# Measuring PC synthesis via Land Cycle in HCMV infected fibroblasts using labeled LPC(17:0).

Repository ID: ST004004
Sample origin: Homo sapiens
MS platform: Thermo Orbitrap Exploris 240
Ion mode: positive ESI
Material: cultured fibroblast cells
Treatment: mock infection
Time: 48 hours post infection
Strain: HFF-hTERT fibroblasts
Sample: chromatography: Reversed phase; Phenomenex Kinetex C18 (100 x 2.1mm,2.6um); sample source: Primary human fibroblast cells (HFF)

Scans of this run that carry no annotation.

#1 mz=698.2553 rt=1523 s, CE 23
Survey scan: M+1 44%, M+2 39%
strong (>30%): 80.9478 90.9765 116.1414 233.1827 337.9673 458.8371 539.8395 625.4130

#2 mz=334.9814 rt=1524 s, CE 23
strong (>30%): 58.0352 73.1058 205.0233 249.7860

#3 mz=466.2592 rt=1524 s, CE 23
strong (>30%): 51.0535 53.8936 74.9874 102.0508 122.1285 205.8047 287.1953 387.8177 398.7727 423.2680

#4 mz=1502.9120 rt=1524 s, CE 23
strong (>30%): 202.0886 213.7911 249.8995 257.9317 275.2697 303.0522 649.0602 990.6066 1182.2462 1214.1854 1405.0521

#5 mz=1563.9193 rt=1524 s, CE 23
strong (>30%): 161.2578 202.0885 207.5257 224.6577 249.5091 301.3842 307.6201 489.6306 652.7581 726.1136

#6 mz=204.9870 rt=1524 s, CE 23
strong (>30%): 204.9869
medium (5-30%): 88.9051 88.9781 105.0869

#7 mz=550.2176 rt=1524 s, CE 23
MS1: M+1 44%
strong (>30%): 74.9441 125.0804 167.0230 221.9053

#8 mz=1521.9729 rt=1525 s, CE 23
strong (>30%): 1521.9631
medium (5-30%): 170.8061 197.6204 338.7467 375.4960 448.2166 767.5807 929.2904

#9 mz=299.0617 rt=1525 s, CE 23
strong (>30%): 128.1281 176.8664 293.2842 299.0627

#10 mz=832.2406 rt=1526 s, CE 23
strong (>30%): 299.0617 355.0699
medium (5-30%): 183.8494 221.0849 225.0438 239.0955 262.1120 281.0515 415.0374 429.0873 454.1623 514.3746 675.9814 701.5089

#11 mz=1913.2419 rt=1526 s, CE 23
strong (>30%): 166.6628 177.6172 257.0807 668.1133 853.9197 1031.7939

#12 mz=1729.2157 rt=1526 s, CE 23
strong (>30%): 155.8896 156.6116 323.2865 467.3313 748.3990 764.8510 814.0010 840.9631 1252.2473 1573.4384

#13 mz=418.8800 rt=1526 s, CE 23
strong (>30%): 52.4977 53.0911 58.3151 75.8346 86.7057 128.6548 152.8813 158.3364 179.8970 350.8932

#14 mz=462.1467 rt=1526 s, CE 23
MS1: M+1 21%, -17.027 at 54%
strong (>30%): 50.4877 67.7495 72.4672 85.2036 360.9891 382.6070 458.0227

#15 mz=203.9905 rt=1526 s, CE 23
strong (>30%): 203.9906
medium (5-30%): 82.0438 124.1575

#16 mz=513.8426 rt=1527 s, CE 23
strong (>30%): 58.5425 60.8624 65.1171 79.6697 82.1247 97.6209 109.3585 169.3681 182.7552

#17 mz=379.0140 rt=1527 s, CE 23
strong (>30%): 59.9162 104.8556 153.9829 267.3080 270.3381 300.2926 328.9895

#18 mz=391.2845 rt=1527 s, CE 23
strong (>30%): 51.0443 56.9411 59.0579 70.0454 79.9043 88.9780 156.9249 269.9603

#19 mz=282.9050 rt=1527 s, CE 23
strong (>30%): 57.0563 77.0621 101.0871 131.9564 172.9894 215.1434

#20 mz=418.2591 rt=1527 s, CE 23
strong (>30%): 64.9245 72.9142 88.9783 242.9358 282.9050 324.1458 350.8936

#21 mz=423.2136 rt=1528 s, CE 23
strong (>30%): 423.2139
medium (5-30%): 64.9488 72.9134 120.0523 125.0513 157.0729 198.1832 282.2753

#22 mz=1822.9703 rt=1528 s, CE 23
strong (>30%): 203.0703 259.8869 275.4974 537.5875 594.3051 926.4297 1014.7715 1126.8124 1388.7188 1527.3796 1610.0718

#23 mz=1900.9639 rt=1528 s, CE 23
strong (>30%): 391.5035 868.3757 891.6157 991.7938

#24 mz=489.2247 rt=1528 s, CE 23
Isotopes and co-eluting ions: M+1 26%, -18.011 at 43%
strong (>30%): 489.2250
medium (5-30%): 70.9091 77.0060 87.9849 163.8988 418.9958

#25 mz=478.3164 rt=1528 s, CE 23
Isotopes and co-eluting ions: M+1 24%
strong (>30%): 87.9591 97.0370 263.9120 301.2772

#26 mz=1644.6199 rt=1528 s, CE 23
strong (>30%): 159.7878 185.9715 201.7944 229.9207 260.1800 301.1953 411.1899 447.7724 717.6384 740.7155 897.0122 979.5688 1022.6080

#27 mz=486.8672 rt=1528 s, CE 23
strong (>30%): 62.0832 67.8951 249.1330 266.1478 387.9582 461.5335

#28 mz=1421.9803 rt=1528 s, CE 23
strong (>30%): 1421.9755
medium (5-30%): 253.2600 323.8466 358.8458 431.8066 1370.2874

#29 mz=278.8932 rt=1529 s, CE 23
strong (>30%): 76.9317 157.0167

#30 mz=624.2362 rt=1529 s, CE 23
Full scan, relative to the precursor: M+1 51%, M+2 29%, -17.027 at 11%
strong (>30%): 129.1099 141.1469 290.2043 520.6163
